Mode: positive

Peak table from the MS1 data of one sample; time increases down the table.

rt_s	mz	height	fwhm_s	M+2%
246	540.657	3.7e4	1	-
246	539.997	7.4e4	2	-
246	544.494	7.3e4	2	-
246	548.332	6.9e4	2	-
246	549.344	6.5e4	2	-
246	541.167	6.4e4	2	-
246	633.387	5.8e4	1	-
246	546.847	5.4e4	2	-
246	650.177	5.1e4	1	-
246	546.521	5.1e4	2	-
246	535.328	4.9e4	3	-
246	661.985	4.4e4	2	-
246	538.158	4.3e4	2	-
246	817.993	4.2e4	1	-
246	650.380	4.2e4	2	-
246	539.170	4.2e4	1	-
246	660.585	4.1e4	1	-
246	659.182	3.6e4	1	-
246	810.999	3.4e4	3	-
246	545.311	3.4e4	1	-
246	552.817	3.4e4	1	-
246	555.319	3.1e4	2	-
246	827.256	7.2e4	2	-
246	658.200	7.0e4	2	-
246	548.166	6.4e4	2	-
246	642.192	6.3e4	2	-
246	645.796	6.3e4	2	-
246	658.583	6.0e4	2	-
246	817.738	5.5e4	2	-
246	561.179	5.2e4	3	-
246	658.982	4.9e4	2	-
246	561.825	4.8e4	2	-
246	662.986	4.7e4	2	-
246	658.383	4.7e4	2	-
246	660.785	4.1e4	1	-
246	668.989	4.0e4	2	-
246	549.854	3.9e4	1	-
246	563.323	3.7e4	2	-
246	556.323	3.7e4	2	-
246	662.585	3.3e4	2	-
246	546.163	3.0e4	2	-
246	653.781	3.0e4	1	-
247	667.588	7.1e4	1	-
247	667.387	6.7e4	2	-
247	654.603	6.5e4	2	-
247	826.013	6.4e4	2	-
247	658.782	6.1e4	2	-
247	667.789	5.5e4	2	-
247	670.414	4.9e4	4	-
247	675.015	4.4e4	1	-
247	828.742	4.3e4	1	-
247	828.499	3.9e4	2	-
247	669.588	3.8e4	1	-
247	671.389	3.6e4	2	-
247	568.327	3.6e4	2	-
247	553.022	3.4e4	1	-
247	670.589	2.8e4	2	-
247	573.686	7.1e4	2	-
247	837.023	6.9e4	2	-
247	675.813	6.6e4	2	-
247	676.393	6.5e4	2	-
247	671.210	6.3e4	1	-
247	679.415	5.8e4	8	-
247	674.025	5.4e4	2	-
247	669.815	4.6e4	2	-
247	556.024	4.6e4	2	-
247	676.191	4.4e4	2	-
247	547.169	4.4e4	3	-
247	660.002	4.3e4	1	-
247	567.327	4.2e4	2	-
247	833.008	2.9e4	1	-
247	667.186	2.6e4	1	-
247	560.344	6.9e4	5	-
247	679.818	6.8e4	2	-
247	682.826	6.2e4	2	-
247	688.617	6.0e4	2	-
247	563.673	4.9e4	2	-
247	850.020	4.8e4	1	-
247	679.596	4.7e4	2	-
247	577.333	4.1e4	2	-
247	684.994	3.9e4	2	-
247	680.395	3.0e4	2	-
247	677.794	2.7e4	1	-
247	758.455	2.2e4	2	-
248	687.830	6.8e4	1	-
248	687.631	6.7e4	2	-
248	860.773	6.6e4	1	-
248	567.676	6.4e4	2	-
248	701.435	6.4e4	2	-
248	575.185	6.1e4	2	-
248	581.686	6.1e4	2	-
248	685.202	5.9e4	2	-
248	859.036	5.2e4	1	-
248	583.836	5.1e4	2	-
248	688.822	4.8e4	1	-
248	575.678	4.6e4	2	-
248	849.265	4.3e4	2	-
248	685.399	4.1e4	2	-
248	567.518	4.0e4	1	-
248	861.027	3.9e4	1	-
248	578.332	3.5e4	2	-
248	689.399	3.2e4	1	-
248	581.835	3.2e4	2	-
248	861.762	3.2e4	2	-
248	587.545	7.4e4	2	-
248	583.193	6.8e4	2	-
248	871.529	6.6e4	2	-
248	583.363	6.4e4	1	-
248	697.424	6.4e4	2	-
248	871.281	5.0e4	2	-
248	584.835	4.7e4	2	-
248	702.411	4.6e4	2	-
248	584.684	4.6e4	1	-
248	700.444	4.5e4	1	-
248	870.039	4.3e4	2	-
248	681.018	4.3e4	1	-
248	693.804	4.3e4	1	-
248	309.190	4.1e4	7	-
248	589.337	3.5e4	2	-
248	696.233	3.4e4	1	-
248	881.300	7.5e4	2	-
248	591.194	7.0e4	3	-
248	579.356	6.9e4	3	-
248	592.194	6.9e4	2	-
248	696.633	6.9e4	2	-
248	265.163	6.8e4	8	-
248	588.521	6.5e4	2	-
248	584.544	6.2e4	2	-
248	589.692	5.6e4	2	-
248	604.708	5.1e4	2	-
248	691.632	4.8e4	2	-
248	599.346	4.7e4	2	-
248	709.248	4.6e4	1	-
248	702.612	4.4e4	2	-
248	882.288	4.3e4	1	-
248	503.308	3.9e4	9	-
248	703.008	3.8e4	2	-
248	855.519	3.6e4	7	-
248	582.540	3.1e4	1	-
248	287.177	3.0e4	5	-
248	717.249	7.0e4	2	-
248	881.546	6.9e4	2	-
248	582.357	6.4e4	2	-
248	595.847	6.3e4	2	-
248	711.414	6.0e4	2	-
248	243.152	5.6e4	7	-
248	893.542	5.6e4	1	-
248	719.839	5.2e4	1	-
248	718.051	4.5e4	2	-
248	590.549	4.5e4	1	-
248	714.043	4.4e4	2	-
248	706.414	4.2e4	2	-
248	516.314	3.7e4	7	-
248	711.611	3.7e4	1	-
248	899.543	3.0e4	3	-
249	892.305	7.1e4	2	-
249	600.050	6.2e4	2	-
249	177.111	5.9e4	8	-
249	904.547	5.6e4	2	-
249	606.851	5.2e4	2	-
249	723.444	5.1e4	7	-
249	610.353	4.8e4	2	-
249	892.049	4.4e4	1	-
249	893.296	3.8e4	2	-
249	626.878	3.7e4	2	-
249	494.301	3.2e4	5	-
249	353.215	3.1e4	5	-
249	603.851	2.9e4	1	-
249	604.196	7.0e4	2	-
249	903.313	6.7e4	2	-
249	903.563	6.3e4	2	-
249	610.855	6.2e4	2	-
249	610.539	5.7e4	2	-
249	613.876	4.6e4	2	-
249	714.440	4.6e4	3	-
249	618.358	3.8e4	2	-
249	199.125	3.7e4	8	-
249	612.353	3.6e4	1	-
249	904.299	3.6e4	1	-
249	738.030	3.5e4	1	-
249	617.710	6.9e4	2	-
249	737.245	6.5e4	2	-
249	745.260	6.1e4	2	-
249	914.314	5.8e4	2	-
249	925.323	5.8e4	2	-
249	619.208	5.5e4	2	-
249	915.808	5.4e4	1	-
249	612.563	5.1e4	1	-
249	914.568	5.1e4	2	-
249	734.859	4.9e4	2	-
249	626.715	4.6e4	2	-
249	133.085	4.6e4	8	-
249	538.046	4.4e4	2	-
249	740.456	3.9e4	2	-
249	619.860	3.9e4	1	-
249	745.463	3.9e4	2	-
249	621.358	3.6e4	1	-
249	528.469	3.6e4	1	-
249	532.324	3.4e4	2	-
249	532.465	3.3e4	1	-
249	535.615	3.2e4	2	-
250	744.659	6.5e4	2	-
250	744.267	6.3e4	2	-
250	537.902	6.1e4	2	-
250	754.062	6.0e4	2	-
250	627.219	6.0e4	2	-
250	543.624	5.9e4	2	-
250	614.378	5.9e4	1	-
250	621.881	5.7e4	2	-
250	936.329	5.3e4	1	-
250	538.612	5.2e4	2	-
250	743.667	5.1e4	2	-
250	538.328	4.7e4	6	-
250	537.760	4.6e4	1	-
250	926.564	4.3e4	1	-
250	937.817	4.2e4	1	-
250	926.812	4.2e4	1	-
250	632.883	4.1e4	1	-
250	620.564	4.0e4	2	-
250	537.192	4.0e4	2	-
250	628.863	3.6e4	1	-
250	622.358	3.2e4	1	-
250	629.864	2.8e4	1	-
250	549.922	7.5e4	2	-
250	550.482	7.4e4	2	-
250	634.892	6.9e4	3	-
250	753.467	6.9e4	2	-
250	753.073	6.1e4	2	-
250	628.051	6.0e4	2	-
250	754.657	5.7e4	2	-
250	543.483	5.6e4	2	-
250	754.857	5.5e4	2	-
250	762.869	5.4e4	2	-
250	550.335	5.3e4	3	-
250	936.578	5.2e4	2	-
250	937.570	4.9e4	1	-
250	541.764	4.8e4	2	-
250	761.877	4.6e4	2	-
250	636.368	4.4e4	2	-
250	767.470	4.3e4	8	-
250	538.760	4.3e4	2	-
250	543.768	4.2e4	2	-
250	547.479	4.2e4	2	-
250	541.048	3.7e4	2	-
250	761.276	3.3e4	1	-
250	549.074	3.0e4	1	-
250	755.443	2.8e4	1	-
250	635.389	7.4e4	5	-
250	556.207	7.2e4	2	-
250	642.235	7.2e4	2	-
250	637.905	7.0e4	2	-
250	556.923	6.8e4	2	-
250	770.478	6.5e4	2	-
250	642.078	6.5e4	2	-
250	633.718	5.8e4	1	-
250	553.774	5.8e4	2	-
250	550.769	5.7e4	2	-
250	557.618	5.5e4	2	-
250	635.077	5.4e4	2	-
250	637.399	5.3e4	2	-
250	557.058	5.2e4	2	-
250	549.627	5.2e4	2	-
250	762.272	5.2e4	2	-
250	639.727	5.1e4	2	-
250	947.585	4.4e4	2	-
250	551.189	4.2e4	2	-
250	948.574	4.0e4	2	-
250	958.343	4.0e4	2	-
250	544.762	4.0e4	2	-
250	552.928	3.8e4	2	-
250	948.830	3.6e4	1	-
250	544.616	3.5e4	1	-
250	649.879	3.0e4	2	-
251	771.271	7.4e4	2	-
251	771.475	7.3e4	2	-
251	761.472	7.0e4	2	-
251	650.231	6.9e4	2	-
251	780.280	6.9e4	2	-
251	553.623	6.7e4	2	-
251	644.737	6.7e4	2	-
251	642.895	6.5e4	2	-
251	652.741	6.4e4	2	-
251	770.282	6.2e4	2	-
251	556.622	5.5e4	2	-
251	557.472	5.5e4	2	-
251	649.403	5.5e4	2	-
251	555.927	5.5e4	3	-
251	562.923	5.4e4	2	-
251	647.378	5.4e4	2	-
251	771.077	4.9e4	1	-
251	657.381	4.8e4	2	-
251	649.232	4.8e4	2	-
251	656.908	4.6e4	3	-
251	770.689	4.5e4	2	-
251	958.594	4.1e4	1	-
251	560.775	3.9e4	2	-
251	772.469	3.9e4	2	-
251	969.350	3.8e4	2	-
251	648.722	3.7e4	2	-
251	565.637	3.6e4	2	-
251	551.049	3.5e4	1	-
251	959.835	3.1e4	1	-
251	547.624	2.8e4	2	-
251	770.078	2.7e4	1	-
251	569.636	7.5e4	2	-
251	568.933	7.5e4	2	-
251	563.204	7.2e4	2	-
251	668.088	6.8e4	2	-
251	562.635	6.5e4	2	-
251	779.290	6.3e4	2	-
251	643.722	6.3e4	2	-
251	780.079	6.0e4	2	-
251	652.083	6.0e4	2	-
251	569.205	5.6e4	2	-
251	654.728	5.5e4	2	-
251	563.917	5.4e4	2	-
251	568.503	5.3e4	2	-
251	779.088	5.1e4	3	-
251	647.220	5.1e4	2	-
251	566.348	5.0e4	2	-
251	649.585	5.0e4	2	-
251	787.893	5.0e4	2	-
251	563.348	4.9e4	2	-
251	788.880	4.8e4	2	-
251	559.774	4.8e4	2	-
251	561.932	4.5e4	2	-
251	780.477	4.5e4	2	-
251	556.351	4.3e4	2	-
251	572.481	4.0e4	2	-
251	779.879	4.0e4	2	-
251	779.488	4.0e4	2	-
251	561.646	3.9e4	1	-
251	570.329	3.8e4	3	-
251	657.233	3.5e4	2	-
251	789.281	3.5e4	2	-
251	969.599	3.5e4	1	-
251	564.475	3.5e4	1	-
251	566.066	3.5e4	2	-
251	661.885	3.0e4	1	-
251	570.624	2.9e4	1	-
251	981.597	2.6e4	1	-
251	789.087	6.7e4	2	-
251	574.786	6.4e4	2	-
251	666.921	6.4e4	2	-
251	572.639	6.2e4	2	-
251	575.498	6.1e4	2	-
251	568.084	5.8e4	2	-
251	567.935	5.4e4	2	-
251	668.411	5.4e4	2	-
251	661.575	5.2e4	2	-
251	569.782	5.2e4	2	-
251	664.242	5.1e4	2	-
251	797.884	5.0e4	2	-
251	571.933	4.9e4	2	-
251	788.087	4.8e4	2	-
251	570.203	4.7e4	2	-
251	575.216	4.7e4	2	-
251	796.900	4.6e4	2	-
251	668.909	4.5e4	2	-
251	570.060	4.4e4	2	-
251	655.733	4.1e4	2	-
251	571.787	4.1e4	2	-
251	659.417	4.0e4	1	-
251	566.201	3.9e4	2	-
251	662.065	3.8e4	2	-
251	797.492	3.8e4	2	-
251	798.098	3.6e4	2	-
251	666.750	3.6e4	2	-
251	671.743	3.5e4	2	-
251	665.073	3.5e4	2	-
251	797.097	3.5e4	3	-
251	573.480	3.4e4	1	-
251	663.240	3.4e4	2	-
251	991.613	3.2e4	2	-
251	980.354	3.1e4	1	-
251	578.484	2.9e4	1	-
251	992.856	2.5e4	2	-
251	981.844	2.5e4	2	-
251	991.865	2.4e4	1	-
252	581.789	6.9e4	2	-
252	582.071	6.7e4	2	-
252	674.260	6.6e4	2	-
252	581.087	6.4e4	2	-
252	578.785	6.4e4	2	-
252	569.497	6.2e4	3	-
252	675.743	5.5e4	2	-
252	575.922	5.5e4	2	-
252	576.483	5.2e4	2	-
252	572.784	5.1e4	2	-
252	674.918	5.0e4	2	-
252	581.506	4.8e4	2	-
252	797.685	4.8e4	3	-
252	576.354	4.8e4	2	-
252	806.693	4.5e4	2	-
252	582.216	4.5e4	2	-
252	574.236	4.4e4	2	-
252	796.694	4.3e4	2	-
252	576.208	4.2e4	2	-
252	580.797	4.1e4	2	-
252	805.502	4.1e4	2	-
